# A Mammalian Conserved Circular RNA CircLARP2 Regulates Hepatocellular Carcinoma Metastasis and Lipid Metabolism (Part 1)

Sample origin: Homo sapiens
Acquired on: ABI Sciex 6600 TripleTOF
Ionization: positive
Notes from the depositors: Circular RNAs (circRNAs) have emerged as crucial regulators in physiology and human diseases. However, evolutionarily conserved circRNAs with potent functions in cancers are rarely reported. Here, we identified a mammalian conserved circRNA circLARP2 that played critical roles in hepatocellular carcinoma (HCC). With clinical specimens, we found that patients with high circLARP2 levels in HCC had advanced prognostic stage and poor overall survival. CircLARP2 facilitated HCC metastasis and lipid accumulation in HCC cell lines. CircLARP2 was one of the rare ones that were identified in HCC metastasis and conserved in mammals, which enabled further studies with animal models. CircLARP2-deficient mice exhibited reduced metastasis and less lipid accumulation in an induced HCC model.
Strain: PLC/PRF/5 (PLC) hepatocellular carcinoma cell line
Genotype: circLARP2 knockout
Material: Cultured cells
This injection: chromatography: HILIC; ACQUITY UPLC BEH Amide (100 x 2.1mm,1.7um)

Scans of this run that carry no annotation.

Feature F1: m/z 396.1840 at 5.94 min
data = [(189.0126, 100), (322.1298, 100), (325.1533, 100)]

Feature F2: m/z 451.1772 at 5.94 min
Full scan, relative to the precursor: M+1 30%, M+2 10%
data = [(211.0694, 33), (235.1094, 33), (257.0822, 67), (344.9570, 67), (354.1231, 100), (421.1492, 33), (421.1723, 33), (421.1925, 33), (433.1406, 33), (433.1698, 33)]

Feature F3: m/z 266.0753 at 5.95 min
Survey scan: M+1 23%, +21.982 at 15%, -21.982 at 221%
data = [(62.9798, 4), (72.0788, 100), (82.0483, 4), (122.0674, 9), (122.0798, 9), (123.0693, 9), (123.0802, 18), (128.9463, 4), (144.0446, 4), (145.0430, 4)]

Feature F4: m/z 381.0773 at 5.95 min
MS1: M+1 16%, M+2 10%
data = [(164.9252, 50), (254.9825, 50), (263.0743, 50), (266.0708, 50), (284.0841, 50), (308.0850, 50), (321.1525, 50), (381.0748, 100)]

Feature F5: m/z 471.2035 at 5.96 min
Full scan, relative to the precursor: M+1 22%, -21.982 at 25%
data = [(70.0614, 33), (123.0475, 67), (128.9447, 33), (128.9559, 67), (188.9975, 33), (238.0861, 67), (238.9912, 67), (349.0358, 67), (351.1577, 100), (358.1067, 100)]

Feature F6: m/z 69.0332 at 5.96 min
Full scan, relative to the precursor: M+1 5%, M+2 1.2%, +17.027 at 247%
data = [(41.0392, 100)]

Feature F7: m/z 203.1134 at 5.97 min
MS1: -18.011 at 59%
data = [(60.0592, 33), (70.0649, 100), (72.0859, 33), (81.0319, 33), (98.0571, 33), (114.0630, 33)]

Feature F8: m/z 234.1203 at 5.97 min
data = [(57.0317, 33), (74.0679, 100), (85.0072, 33), (102.0289, 33), (102.0644, 100), (102.0701, 67), (116.0103, 33), (133.0733, 33), (162.0825, 33), (170.0754, 33)]

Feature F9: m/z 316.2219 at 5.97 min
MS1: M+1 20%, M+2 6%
data = [(72.0775, 20), (100.0810, 100), (128.9494, 20), (144.1018, 40), (196.0908, 20), (200.1275, 20), (316.2254, 60)]

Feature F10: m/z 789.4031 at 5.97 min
data = [(180.0003, 7), (406.1146, 20), (422.0700, 7), (670.0604, 7), (700.3649, 7), (789.4017, 100)]

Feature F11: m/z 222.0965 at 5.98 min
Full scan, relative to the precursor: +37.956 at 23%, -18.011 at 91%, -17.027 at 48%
data = [(56.0500, 67), (62.9831, 33), (68.0505, 33), (70.0683, 67), (81.0293, 33), (84.0420, 33), (86.0963, 33), (87.0403, 33), (91.0405, 33), (98.9748, 100)]

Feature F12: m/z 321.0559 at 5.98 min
data = [(179.9908, 100), (180.0077, 100)]

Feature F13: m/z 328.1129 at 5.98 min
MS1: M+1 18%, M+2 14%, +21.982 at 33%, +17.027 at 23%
data = [(141.9757, 5), (142.9754, 5), (150.0610, 23), (164.0293, 5), (196.0729, 100)]

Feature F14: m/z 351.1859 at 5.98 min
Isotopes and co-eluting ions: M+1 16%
data = [(60.0559, 19), (112.0742, 13), (128.0668, 100), (130.0832, 13), (142.0863, 13), (172.0971, 26), (172.1045, 26), (189.1460, 13), (199.1089, 13), (231.1423, 39)]

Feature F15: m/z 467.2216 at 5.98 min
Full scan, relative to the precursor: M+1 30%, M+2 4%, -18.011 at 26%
data = [(115.0873, 19), (140.0733, 19), (182.0838, 19), (274.1534, 19), (286.1338, 19), (304.1532, 100), (304.1875, 38), (321.1596, 19), (422.0928, 19), (467.2193, 95)]

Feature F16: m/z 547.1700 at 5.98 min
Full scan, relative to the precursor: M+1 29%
data = [(164.0293, 18), (164.0401, 5), (267.0409, 9), (350.0704, 5), (406.1370, 100), (406.1795, 5), (503.2942, 5)]

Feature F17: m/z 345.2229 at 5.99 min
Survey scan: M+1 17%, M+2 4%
data = [(70.0648, 100), (84.0497, 33), (112.0905, 67), (114.0614, 67), (140.0849, 33), (141.9824, 100), (169.1126, 67), (183.1243, 33), (213.0912, 67), (215.1082, 33)]

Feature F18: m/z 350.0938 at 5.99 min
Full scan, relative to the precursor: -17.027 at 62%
data = [(104.9881, 33), (218.0448, 100), (218.0572, 100)]

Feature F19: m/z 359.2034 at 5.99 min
data = [(70.0636, 50), (86.0584, 50), (112.0905, 50), (114.0554, 50), (114.0644, 50), (116.0707, 50), (128.9525, 100), (175.1206, 100), (227.1157, 100), (229.1341, 100)]

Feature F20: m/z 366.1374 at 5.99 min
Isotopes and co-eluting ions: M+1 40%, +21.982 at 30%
data = [(69.0300, 20), (85.0330, 20), (96.0401, 20), (126.0536, 20), (138.0533, 100), (144.0662, 40), (168.0580, 40), (168.0708, 40), (204.0466, 20), (348.2008, 40)]

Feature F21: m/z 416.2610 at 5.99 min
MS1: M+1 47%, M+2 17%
data = [(70.0612, 17), (111.0470, 17), (112.0816, 17), (128.9445, 17), (129.0498, 17), (169.1090, 33), (214.1222, 17), (258.1466, 17), (345.2232, 33), (416.2581, 100)]

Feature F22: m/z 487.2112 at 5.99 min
data = [(104.0715, 100), (138.0450, 20), (138.0698, 20), (164.0292, 20), (168.0562, 20), (186.0664, 40), (186.0760, 40), (186.0836, 20), (204.0647, 20), (204.0948, 100)]

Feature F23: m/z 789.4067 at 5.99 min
data = [(331.2400, 33), (406.1170, 100), (700.3790, 67)]

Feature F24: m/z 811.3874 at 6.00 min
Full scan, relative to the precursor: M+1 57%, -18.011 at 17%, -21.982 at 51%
data = [(180.0039, 3), (740.3881, 3), (751.1406, 3), (789.3416, 3), (808.8412, 3), (811.3810, 100)]

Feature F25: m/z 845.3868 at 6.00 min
data = [(763.7949, 25), (766.6053, 25), (766.8388, 25), (811.3770, 25), (842.7355, 25), (845.3973, 100)]

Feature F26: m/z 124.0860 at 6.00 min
data = [(42.0344, 100), (83.0607, 50), (124.0892, 50)]

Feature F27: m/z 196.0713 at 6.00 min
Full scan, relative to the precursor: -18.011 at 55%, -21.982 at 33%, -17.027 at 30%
data = [(56.9648, 33), (57.0284, 33), (58.9956, 33), (72.0822, 67), (84.0742, 33), (89.0033, 33), (94.9306, 33), (103.0220, 33), (150.0679, 100)]

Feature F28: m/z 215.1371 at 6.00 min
data = [(58.0614, 33), (60.0788, 33), (70.0695, 100), (98.0612, 33), (98.9720, 33), (100.0738, 33), (112.0741, 67), (114.0554, 33), (118.0884, 33), (128.0652, 33)]

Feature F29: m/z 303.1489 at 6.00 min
data = [(72.0727, 50), (86.0923, 50), (98.1015, 100)]

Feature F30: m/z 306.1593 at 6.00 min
data = [(62.9753, 33), (70.0671, 100), (112.0801, 33), (112.0905, 67), (119.9957, 67), (158.0980, 33), (164.0238, 67), (164.0328, 67), (165.0314, 100), (175.1131, 33)]
